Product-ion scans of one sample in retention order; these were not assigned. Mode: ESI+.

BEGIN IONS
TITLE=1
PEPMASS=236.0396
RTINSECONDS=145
116.0489 137
123.0810 59
134.0614 167
144.0451 441
148.0389 107
162.0557 999
163.0579 115
190.0496 70
200.0021 87
202.0167 102
208.0591 64
219.9712 59
220.0335 77
221.9840 49
END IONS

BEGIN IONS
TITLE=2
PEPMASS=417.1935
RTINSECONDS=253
107.0863 47
110.0710 43
180.1035 75
195.0999 80
235.1221 49
240.1590 81
255.1749 52
295.1444 999
296.1459 111
301.2151 51
317.2102 58
319.2243 138
335.2220 96
379.2970 49
END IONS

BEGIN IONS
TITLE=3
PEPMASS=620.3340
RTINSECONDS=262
206.1180 770
250.1084 564
277.1916 441
363.1924 269
391.1877 173
393.9730 206
454.2707 515
455.2687 188
455.9885 172
472.2805 385
475.9926 237
477.9901 368
540.0065 999
558.0168 313
END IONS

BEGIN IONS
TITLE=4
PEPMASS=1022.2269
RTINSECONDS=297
159.1168 29
337.2521 105
338.2540 26
343.2640 32
355.2640 999
356.2678 278
357.2701 34
361.2849 36
373.2740 997
374.2783 283
375.2832 27
379.2965 91
391.2845 130
392.2914 36
END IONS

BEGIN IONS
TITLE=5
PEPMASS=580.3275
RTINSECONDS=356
146.0608 704
162.0554 999
163.0600 72
174.0562 390
190.0511 381
191.0545 59
192.0664 421
208.0609 590
271.1807 177
272.1829 69
273.1837 63
337.2518 84
355.2642 853
356.2670 229
END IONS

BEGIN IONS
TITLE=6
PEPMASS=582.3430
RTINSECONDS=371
128.0498 35
146.0606 999
147.0639 106
174.0557 602
175.0589 82
192.0660 802
193.0696 98
213.1640 24
245.1539 50
247.1685 26
319.2442 23
337.2541 32
355.2641 606
356.2676 182
END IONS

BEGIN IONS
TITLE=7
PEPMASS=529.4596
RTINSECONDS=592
121.0638 32
123.0420 156
137.0573 82
181.0848 81
193.0828 44
195.0994 36
197.0804 47
209.0791 59
237.1129 33
255.1197 50
267.1210 54
527.3940 62
527.4438 181
529.4598 999
END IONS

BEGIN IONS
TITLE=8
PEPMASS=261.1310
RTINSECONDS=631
107.0869 30
125.0961 30
259.1181 28
261.1308 999
END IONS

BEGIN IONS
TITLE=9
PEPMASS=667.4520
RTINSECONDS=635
123.0422 115
137.0572 62
181.0838 100
195.0987 51
197.0774 44
209.0786 48
211.0958 44
237.1121 46
255.1209 58
295.1532 79
329.1585 76
409.2668 60
665.3442 51
667.4523 999
END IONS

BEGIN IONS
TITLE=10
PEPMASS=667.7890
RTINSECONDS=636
123.0425 126
137.0572 61
181.0841 64
193.0846 45
195.1002 78
197.0784 74
209.0788 52
211.0925 46
237.1101 60
255.1216 67
295.1550 46
329.1602 59
665.3436 43
667.7875 999
END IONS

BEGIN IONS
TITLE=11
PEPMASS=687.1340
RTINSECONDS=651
123.0423 85
137.0567 54
181.0829 75
197.0791 56
209.0785 52
237.1099 41
255.1197 61
295.1530 42
329.1576 127
341.1569 44
381.1904 43
685.4380 123
685.5718 63
687.1338 999
END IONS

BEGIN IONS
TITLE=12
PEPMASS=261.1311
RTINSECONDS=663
133.0696 34
261.1314 999
END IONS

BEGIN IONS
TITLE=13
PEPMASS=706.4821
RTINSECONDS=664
123.0423 70
137.0581 37
181.0839 37
195.0992 35
197.0789 49
209.0799 27
211.0962 27
237.1105 39
255.1196 50
329.1559 60
380.2486 28
387.1990 30
403.1937 33
706.4819 999
END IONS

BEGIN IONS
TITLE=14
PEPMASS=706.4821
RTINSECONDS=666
123.0411 91
137.0575 72
181.0842 90
195.0999 53
197.0777 80
209.0775 50
255.1219 74
311.1435 34
329.1582 115
385.1838 42
387.1980 59
399.1977 35
403.1932 62
706.4828 999
END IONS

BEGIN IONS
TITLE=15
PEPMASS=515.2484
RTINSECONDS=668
123.0423 999
137.0574 506
165.0531 261
179.0684 265
181.0838 540
193.0851 275
195.1003 349
197.0803 458
209.0775 358
211.0958 285
237.1099 504
255.1236 310
512.5090 271
513.2653 308
END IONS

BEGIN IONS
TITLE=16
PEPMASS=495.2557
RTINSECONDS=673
121.0639 236
123.0419 999
137.0573 416
179.0673 261
181.0852 512
193.0847 325
195.1008 247
197.0794 357
223.0947 254
237.1091 325
293.1386 243
309.1657 268
493.2292 317
493.3108 338
END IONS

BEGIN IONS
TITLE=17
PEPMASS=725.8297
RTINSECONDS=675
123.0421 61
137.0576 28
181.0845 30
197.0786 34
209.0789 31
211.0966 22
237.1101 24
329.1586 43
369.1913 24
385.1860 23
467.3084 28
685.4347 90
686.4374 47
725.8299 999
END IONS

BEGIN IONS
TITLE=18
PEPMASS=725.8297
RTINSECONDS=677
123.0429 56
137.0578 41
181.0842 34
183.0618 24
197.0785 39
209.0803 32
237.1113 27
255.1218 30
329.1587 29
438.2885 29
496.3286 27
685.4381 89
686.4427 40
725.8300 999
END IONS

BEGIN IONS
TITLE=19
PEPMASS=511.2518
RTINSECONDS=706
123.0424 999
137.0578 383
181.0841 483
193.0843 546
195.0999 318
197.0793 368
207.1002 288
209.0792 566
221.1140 364
223.0958 314
237.1096 339
267.1249 430
509.2585 310
511.2510 404
END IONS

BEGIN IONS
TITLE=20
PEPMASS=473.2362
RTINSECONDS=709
123.0423 999
137.0584 650
181.0851 380
193.0826 373
195.0997 308
197.0776 480
209.0784 557
223.0962 216
237.1466 188
251.1294 218
255.1194 487
267.1223 235
269.1346 190
471.3365 293
END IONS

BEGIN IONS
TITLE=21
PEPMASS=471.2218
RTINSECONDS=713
123.0423 999
137.0583 324
181.0845 565
183.0633 320
193.0835 300
195.0985 241
197.0790 381
209.0792 776
223.0969 429
237.1114 346
255.1214 375
267.1191 320
325.1643 274
469.2399 288
END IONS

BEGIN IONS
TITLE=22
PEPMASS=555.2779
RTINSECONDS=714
123.0414 999
137.0575 539
179.0685 467
181.0834 751
193.0831 276
195.1011 410
197.0792 309
209.0772 421
223.0939 277
237.1112 584
253.1077 380
295.1529 298
552.6361 420
553.2958 277
END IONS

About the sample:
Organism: Mus musculus
Instrument: maXis
Study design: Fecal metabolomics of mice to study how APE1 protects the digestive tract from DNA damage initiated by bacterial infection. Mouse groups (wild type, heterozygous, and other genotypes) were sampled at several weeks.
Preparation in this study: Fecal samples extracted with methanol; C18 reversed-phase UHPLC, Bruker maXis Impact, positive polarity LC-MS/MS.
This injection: material: feces; extract: methanol; method: C18 RP-UHPLC, positive mode, maXis Impact
Study: SEED Mouse Fecal
MassIVE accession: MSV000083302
